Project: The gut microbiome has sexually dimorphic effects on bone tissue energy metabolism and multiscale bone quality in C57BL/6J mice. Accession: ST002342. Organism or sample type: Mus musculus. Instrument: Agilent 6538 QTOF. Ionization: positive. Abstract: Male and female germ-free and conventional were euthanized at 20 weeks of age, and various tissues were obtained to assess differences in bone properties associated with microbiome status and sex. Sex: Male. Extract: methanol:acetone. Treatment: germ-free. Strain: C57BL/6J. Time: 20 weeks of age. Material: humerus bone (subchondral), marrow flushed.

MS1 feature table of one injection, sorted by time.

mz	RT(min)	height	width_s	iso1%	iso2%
113.939	8.40	3.5e3	14	-	-
158.946	8.40	2.0e3	108	-	-
130.155	8.40	1.7e3	11	-	-
1259.931	8.40	1.7e3	138	-	-
236.830	8.40	1.3e3	19	-	-
334.841	8.43	1.6e3	19	-	-
527.951	8.45	4.3e3	7	92	-
292.869	8.45	2.2e3	16	-	-
124.163	8.45	2.1e3	20	-	-
126.997	8.45	1.5e3	27	-	-
186.898	8.45	1.3e3	11	-	-
243.936	8.47	1.4e3	12	-	-
111.943	8.50	5.2e3	20	-	-
217.103	8.50	4.4e3	46	-	-
138.965	8.50	1.6e3	19	-	-
133.964	8.50	1.4e3	11	-	-
220.860	8.52	2.1e3	29	-	-
125.960	8.52	1.9e3	5	-	-
282.897	8.52	1.4e3	25	-	-
115.956	8.56	5.8e3	104	-	-
144.927	8.56	2.3e3	12	-	-
149.935	8.56	2.3e3	56	-	-
194.932	8.56	1.8e3	79	-	-
220.854	8.59	2.1e3	18	-	-
131.959	8.59	1.9e3	57	-	-
200.852	8.59	1.5e3	40	-	-
542.627	8.61	3.7e3	7	-	-
100.939	8.61	2.7e3	61	-	-
111.965	8.63	2.0e3	46	-	-
124.295	8.63	9.9e2	10	-	-
128.948	8.65	3.4e3	59	-	-
174.143	8.68	2.9e3	14	-	-
116.947	8.68	2.9e3	46	-	-
130.998	8.68	1.5e3	26	-	-
167.152	8.68	1.2e3	8	-	-
226.152	8.70	2.6e3	135	-	-
110.956	8.70	2.3e3	14	-	-
104.954	8.70	2.1e3	20	-	-
124.198	8.70	1.2e3	8	-	-
124.307	8.72	1.2e3	10	-	-
334.841	8.77	1.3e3	26	-	-
557.299	8.79	3.1e3	8	-	-
124.163	8.79	2.0e3	14	-	-
301.134	8.79	1.1e3	7	-	-
133.964	8.81	1.5e3	7	-	-
113.935	8.84	3.5e3	18	-	-
245.095	8.84	1.2e3	14	-	-
285.271	8.84	1.2e3	19	-	-
125.134	8.84	1.1e3	12	-	-
172.856	8.86	2.2e3	8	-	-
197.886	8.86	1.4e3	14	-	-
124.229	8.86	1.3e3	20	-	-
124.264	8.86	1.2e3	15	-	-
120.968	8.88	5.2e3	14	-	-
166.128	8.88	2.5e3	94	-	-
124.322	8.88	1.1e3	12	-	-
217.103	8.90	4.3e3	11	-	-
198.121	8.90	1.5e3	8	-	-
162.939	8.90	1.1e3	10	-	-
139.100	8.93	2.9e3	16	-	-
157.891	8.93	1.4e3	23	-	-
571.976	8.95	4.0e3	7	-	-
161.977	8.95	1.7e3	7	-	-
161.101	8.95	1.2e3	10	-	-
124.272	8.95	1.1e3	15	-	-
116.970	9.00	1.9e3	60	-	-
124.191	9.02	1.2e3	15	-	-
106.001	9.02	1.2e3	23	-	-
221.874	9.04	1.6e3	30	-	-
272.873	9.04	1.5e3	45	-	-
133.964	9.04	1.4e3	12	-	-
178.889	9.04	1.3e3	14	-	-
120.903	9.06	2.3e3	12	-	-
324.886	9.06	1.5e3	33	-	-
120.964	9.09	5.4e3	5	-	-
151.126	9.09	1.2e3	10	-	-
231.905	9.11	4.3e3	187	-	-
102.127	9.11	3.2e3	76	-	-
124.175	9.11	1.7e3	23	-	-
179.904	9.11	1.1e3	41	-	-
124.373	9.11	1.0e3	12	-	-
1221.972	9.11	8.7e2	16	-	-
586.649	9.13	2.4e3	8	-	-
132.899	9.13	2.0e3	18	-	-
241.877	9.13	1.7e3	30	-	-
132.063	9.13	1.0e3	8	-	-
100.928	9.15	3.6e3	166	-	-
213.886	9.18	2.7e3	50	-	-
124.160	9.18	2.0e3	68	-	-
110.956	9.18	1.9e3	23	-	-
193.928	9.18	1.4e3	63	-	-
160.947	9.20	1.7e3	7	-	-
217.103	9.22	3.8e3	12	-	-
305.154	9.22	2.0e3	33	-	-
140.915	9.22	2.0e3	83	-	-
123.054	9.24	1.6e3	59	-	-
144.923	9.24	1.5e3	15	-	-
295.188	9.24	1.4e3	27	-	-
104.104	9.27	4.3e3	8	-	-
139.117	9.27	2.0e3	44	-	-
